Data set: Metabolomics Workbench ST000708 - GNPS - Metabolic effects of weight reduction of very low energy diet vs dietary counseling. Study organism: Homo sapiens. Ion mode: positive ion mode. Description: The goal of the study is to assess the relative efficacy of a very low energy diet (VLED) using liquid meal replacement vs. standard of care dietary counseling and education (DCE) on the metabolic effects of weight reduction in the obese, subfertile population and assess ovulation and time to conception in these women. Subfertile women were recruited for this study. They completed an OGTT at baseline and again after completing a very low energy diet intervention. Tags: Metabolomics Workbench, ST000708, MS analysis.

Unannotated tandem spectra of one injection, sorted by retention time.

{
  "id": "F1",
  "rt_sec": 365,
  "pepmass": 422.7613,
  "peak_list": [[86.098, 17], [104.997, 22], [125.000, 37], [133.031, 18], [161.026, 15], [166.064, 12], [179.042, 12], [295.176, 26], [295.195, 33], [367.195, 999], [368.179, 41], [419.258, 31], [422.764, 275]]
}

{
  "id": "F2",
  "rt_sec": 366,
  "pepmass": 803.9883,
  "peak_list": [[86.097, 18], [146.981, 23], [184.074, 130], [184.095, 13], [185.080, 31], [219.181, 11], [313.266, 27], [413.270, 74], [413.283, 23], [414.249, 16], [414.268, 31], [526.388, 18], [599.493, 122], [621.484, 797], [717.570, 41], [745.481, 999], [780.536, 43], [780.572, 21], [782.547, 32], [783.556, 54], [784.597, 11], [802.011, 22]]
}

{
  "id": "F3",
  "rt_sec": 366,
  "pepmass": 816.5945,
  "peak_list": [[146.980, 16], [184.072, 273], [341.336, 19], [621.485, 13], [627.523, 33], [627.552, 19], [633.479, 90], [645.470, 13], [745.488, 31], [756.126, 19], [757.475, 99], [758.561, 999], [804.542, 100], [804.574, 28], [806.550, 22], [813.961, 20]]
}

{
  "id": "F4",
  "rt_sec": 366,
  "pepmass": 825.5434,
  "peak_list": [[146.979, 73], [184.074, 428], [478.318, 263], [478.332, 197], [478.354, 131], [479.330, 263], [550.319, 71], [550.343, 458], [550.365, 141], [623.496, 225], [642.515, 229], [681.486, 314], [740.547, 245], [740.590, 450], [743.558, 82], [766.471, 999], [766.542, 166], [806.582, 171], [822.923, 345]]
}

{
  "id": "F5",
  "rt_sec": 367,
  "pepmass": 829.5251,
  "peak_list": [[146.982, 39], [184.074, 55], [624.502, 97], [645.489, 132], [646.490, 809], [769.479, 119], [770.481, 999], [771.576, 102]]
}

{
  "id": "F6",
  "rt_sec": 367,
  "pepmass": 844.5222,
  "peak_list": [[162.957, 6], [184.073, 31], [186.080, 16], [385.341, 5], [437.191, 8], [478.339, 14], [502.313, 9], [518.330, 61], [661.410, 21], [661.446, 58], [745.485, 14], [770.519, 11], [783.542, 11], [785.431, 69], [785.461, 84], [785.572, 12], [785.596, 18], [786.587, 145], [804.541, 18], [805.539, 18], [844.526, 999]]
}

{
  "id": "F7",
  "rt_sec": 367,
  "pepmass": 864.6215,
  "peak_list": [[184.072, 121], [522.531, 46], [526.327, 15], [540.532, 82], [804.509, 14], [804.587, 21], [806.565, 999], [806.665, 21], [846.632, 30]]
}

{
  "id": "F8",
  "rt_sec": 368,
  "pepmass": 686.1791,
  "peak_list": [[73.048, 12], [207.033, 53], [223.064, 112], [265.020, 12], [266.999, 157], [281.050, 274], [297.083, 86], [341.019, 45], [353.945, 10], [355.070, 999], [371.101, 767], [373.081, 32], [429.087, 113], [447.101, 16], [669.156, 28], [686.183, 825]]
}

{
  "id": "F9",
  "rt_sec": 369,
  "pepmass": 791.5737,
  "peak_list": [[184.073, 317], [185.078, 29], [650.513, 12], [650.540, 10], [758.571, 13], [759.561, 8], [782.570, 826], [783.571, 734], [784.582, 63], [791.576, 999]]
}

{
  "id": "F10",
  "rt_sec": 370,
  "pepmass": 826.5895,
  "peak_list": [[184.072, 258], [341.312, 7], [627.533, 91], [627.563, 54], [766.590, 22], [780.549, 44], [782.557, 110], [826.588, 999]]
}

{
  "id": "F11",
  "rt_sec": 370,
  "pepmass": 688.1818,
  "peak_list": [[207.029, 51], [208.030, 21], [209.028, 34], [223.065, 88], [224.061, 33], [225.061, 50], [267.000, 54], [268.000, 28], [268.998, 51], [281.051, 155], [282.053, 76], [283.048, 138], [297.084, 57], [298.081, 30], [299.078, 55], [341.018, 36], [342.017, 16], [343.010, 18], [353.938, 10], [355.067, 256], [356.069, 156], [357.069, 372], [371.101, 125], [372.101, 110], [373.098, 217], [374.086, 13], [375.085, 31], [429.086, 57], [430.085, 22], [430.107, 15], [431.088, 88], [448.078, 10], [449.098, 15], [671.140, 17], [671.168, 14], [688.180, 999]]
}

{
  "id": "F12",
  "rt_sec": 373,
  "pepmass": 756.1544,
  "peak_list": [[86.099, 18], [184.073, 999], [185.073, 56], [738.596, 27], [754.224, 27]]
}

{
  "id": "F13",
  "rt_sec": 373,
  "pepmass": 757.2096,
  "peak_list": [[125.004, 21], [184.072, 999], [185.074, 111], [186.079, 26]]
}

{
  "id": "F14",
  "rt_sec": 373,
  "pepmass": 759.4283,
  "peak_list": [[86.098, 40], [125.000, 106], [166.063, 20], [184.073, 999], [184.857, 33], [184.962, 61], [185.075, 395], [496.338, 32], [497.343, 42], [503.330, 20], [576.506, 25], [757.154, 180]]
}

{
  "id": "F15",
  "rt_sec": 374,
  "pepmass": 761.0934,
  "peak_list": [[124.999, 35], [184.073, 999], [185.076, 343], [186.076, 201], [759.142, 30]]
}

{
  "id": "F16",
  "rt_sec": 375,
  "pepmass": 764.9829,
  "peak_list": [[313.272, 15], [579.534, 169], [580.538, 156], [623.502, 743], [624.505, 999]]
}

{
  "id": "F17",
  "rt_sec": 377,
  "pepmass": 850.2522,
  "peak_list": [[147.064, 8], [184.076, 5], [207.032, 14], [221.082, 14], [223.064, 32], [266.998, 53], [281.050, 99], [297.081, 33], [326.968, 6], [341.018, 109], [355.069, 442], [371.101, 277], [389.111, 10], [415.036, 18], [429.088, 165], [445.120, 188], [463.135, 13], [503.106, 54], [519.143, 29], [577.128, 27], [593.162, 9], [790.606, 8], [792.596, 11], [799.170, 6], [808.583, 22], [815.214, 158], [850.251, 999]]
}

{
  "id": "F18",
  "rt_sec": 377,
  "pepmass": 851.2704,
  "peak_list": [[207.032, 69], [223.063, 86], [224.067, 51], [250.966, 40], [265.014, 44], [267.000, 144], [267.998, 81], [281.052, 324], [282.052, 141], [297.086, 95], [298.081, 46], [324.987, 32], [341.017, 327], [342.017, 207], [355.071, 999], [356.071, 756], [371.103, 631], [372.103, 489], [389.111, 46], [416.039, 35], [429.088, 294], [430.089, 339], [445.121, 314], [446.122, 365], [463.130, 53], [503.109, 145], [504.110, 188], [519.131, 56], [520.129, 59], [578.117, 67], [594.171, 47], [623.502, 73], [800.158, 54], [816.208, 520], [816.241, 151], [848.536, 45]]
}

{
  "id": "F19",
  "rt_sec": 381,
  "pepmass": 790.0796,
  "peak_list": [[184.073, 999], [550.331, 61], [605.551, 85], [649.519, 727], [788.053, 41]]
}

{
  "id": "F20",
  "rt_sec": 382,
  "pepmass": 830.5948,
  "peak_list": [[146.982, 41], [184.074, 60], [625.515, 57], [647.500, 999], [771.492, 999], [772.581, 125], [785.595, 49]]
}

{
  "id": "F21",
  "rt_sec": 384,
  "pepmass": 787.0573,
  "peak_list": [[125.000, 38], [184.074, 999], [185.077, 287], [186.079, 144], [784.078, 26], [787.046, 17]]
}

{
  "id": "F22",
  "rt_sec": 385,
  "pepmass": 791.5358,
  "peak_list": [[184.074, 272], [185.076, 46], [602.518, 19], [605.550, 53], [606.555, 513], [608.516, 17], [649.525, 67], [650.522, 999], [732.517, 18], [789.028, 16]]
}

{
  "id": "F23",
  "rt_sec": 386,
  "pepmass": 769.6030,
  "peak_list": [[184.073, 264], [185.075, 95], [186.078, 55], [579.534, 102], [580.537, 999], [626.523, 18], [627.524, 16], [628.525, 76], [731.611, 11], [752.552, 86], [753.587, 18], [754.589, 15]]
}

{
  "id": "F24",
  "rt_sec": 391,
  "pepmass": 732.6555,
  "peak_list": [[86.098, 14], [125.000, 37], [184.074, 999], [185.077, 239], [714.595, 68], [730.279, 34]]
}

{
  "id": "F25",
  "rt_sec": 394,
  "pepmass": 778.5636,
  "peak_list": [[184.075, 68], [327.298, 9], [478.334, 12], [504.336, 6], [579.533, 259], [593.537, 12], [600.485, 5], [609.546, 11], [637.520, 513], [760.602, 7], [761.591, 7], [766.557, 12], [768.579, 16], [768.602, 25], [772.571, 6], [774.595, 7], [778.562, 999]]
}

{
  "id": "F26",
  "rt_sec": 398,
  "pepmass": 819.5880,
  "peak_list": [[184.073, 445], [185.076, 59], [760.583, 108], [761.587, 999], [817.001, 12]]
}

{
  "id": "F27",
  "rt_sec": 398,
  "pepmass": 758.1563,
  "peak_list": [[125.000, 29], [184.074, 999], [185.076, 91], [740.615, 35], [756.217, 14]]
}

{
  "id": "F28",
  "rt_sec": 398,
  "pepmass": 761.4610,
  "peak_list": [[86.098, 35], [125.000, 98], [166.063, 20], [184.073, 999], [184.857, 20], [184.962, 44], [185.076, 404], [496.341, 27], [497.341, 36], [505.348, 16], [578.520, 23], [759.162, 169]]
}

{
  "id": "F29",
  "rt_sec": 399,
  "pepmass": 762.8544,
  "peak_list": [[86.099, 16], [125.000, 39], [184.074, 999], [185.077, 336], [186.078, 144], [760.165, 52]]
}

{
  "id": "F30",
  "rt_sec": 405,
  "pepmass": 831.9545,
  "peak_list": [[146.984, 26], [159.119, 11], [184.073, 77], [341.303, 24], [506.370, 44], [526.330, 34], [627.525, 49], [627.559, 52], [648.553, 38], [648.607, 23], [649.516, 999], [773.501, 907], [773.563, 88], [786.630, 25], [808.551, 17], [810.589, 72], [810.620, 14], [811.600, 56], [820.600, 34], [829.910, 57], [829.953, 17]]
}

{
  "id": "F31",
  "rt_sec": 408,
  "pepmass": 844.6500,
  "peak_list": [[184.073, 127], [786.602, 999], [810.595, 12], [844.644, 269]]
}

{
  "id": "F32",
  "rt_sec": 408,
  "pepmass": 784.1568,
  "peak_list": [[125.000, 31], [184.075, 999], [185.074, 51], [766.643, 39]]
}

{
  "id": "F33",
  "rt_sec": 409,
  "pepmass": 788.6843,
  "peak_list": [[86.098, 26], [125.000, 74], [184.073, 999], [185.076, 546], [186.077, 276], [525.374, 20], [526.377, 19], [786.093, 149]]
}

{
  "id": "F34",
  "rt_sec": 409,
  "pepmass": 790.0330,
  "peak_list": [[124.999, 35], [184.074, 999], [185.077, 423], [186.078, 339], [187.081, 41], [787.587, 36]]
}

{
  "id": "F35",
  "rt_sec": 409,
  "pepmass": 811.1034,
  "peak_list": [[125.000, 39], [184.074, 999], [185.076, 141], [808.023, 18], [809.012, 58]]
}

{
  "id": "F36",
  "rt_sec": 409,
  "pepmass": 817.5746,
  "peak_list": [[124.997, 6], [184.075, 41], [443.249, 16], [502.316, 21], [502.340, 88], [506.353, 66], [506.376, 13], [507.361, 13], [516.814, 9], [526.300, 9], [526.337, 35], [577.512, 18], [627.532, 35], [628.555, 19], [675.446, 39], [677.457, 20], [718.557, 30], [758.546, 16], [785.580, 21], [800.576, 43], [800.613, 33], [812.578, 27], [812.610, 27], [817.577, 999]]
}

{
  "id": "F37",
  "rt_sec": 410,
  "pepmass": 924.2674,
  "peak_list": [[147.065, 6], [207.037, 9], [221.081, 10], [223.061, 22], [267.000, 27], [281.050, 50], [281.078, 5], [295.106, 6], [297.079, 13], [341.019, 87], [355.072, 269], [371.101, 217], [415.033, 12], [429.088, 218], [445.121, 146], [463.114, 5], [503.109, 38], [519.129, 34], [577.122, 9], [651.141, 13], [667.196, 7], [786.578, 7], [786.614, 12], [836.603, 12], [836.622, 21], [837.617, 32], [837.645, 15], [873.190, 7], [889.227, 130], [924.264, 999]]
}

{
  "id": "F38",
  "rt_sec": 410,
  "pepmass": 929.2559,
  "peak_list": [[184.073, 86], [223.065, 14], [266.995, 16], [269.001, 21], [282.051, 37], [285.046, 16], [341.013, 29], [342.009, 12], [343.017, 38], [355.063, 12], [356.068, 78], [357.053, 12], [357.071, 70], [358.077, 49], [372.100, 86], [373.093, 49], [374.104, 129], [375.120, 25], [430.090, 40], [431.071, 20], [431.096, 40], [432.092, 46], [433.076, 13], [434.075, 13], [447.099, 56], [448.124, 22], [786.596, 507], [787.598, 283], [787.633, 86], [809.585, 54], [869.571, 69], [869.587, 41], [869.604, 220], [894.217, 86], [894.244, 48], [929.268, 999]]
}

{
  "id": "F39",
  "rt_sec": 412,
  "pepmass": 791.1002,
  "peak_list": [[86.099, 41], [125.000, 58], [184.073, 999], [185.076, 465], [186.077, 486], [187.080, 209], [188.082, 38], [603.537, 136], [604.531, 88], [606.561, 144], [625.503, 81], [651.528, 133], [734.562, 44], [749.529, 62], [774.583, 95], [774.615, 168], [786.601, 270], [786.632, 73], [787.610, 247], [788.114, 46], [788.598, 55], [788.630, 110]]
}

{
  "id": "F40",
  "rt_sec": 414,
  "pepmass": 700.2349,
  "peak_list": [[73.045, 16], [207.030, 27], [223.061, 55], [223.075, 21], [265.032, 8], [267.000, 74], [267.027, 31], [281.053, 134], [297.083, 145], [337.272, 70], [340.992, 18], [341.024, 296], [355.071, 570], [355.108, 36], [364.261, 73], [371.102, 555], [429.077, 137], [429.100, 169], [445.124, 478], [503.101, 32], [519.117, 22], [519.134, 33], [700.232, 999]]
}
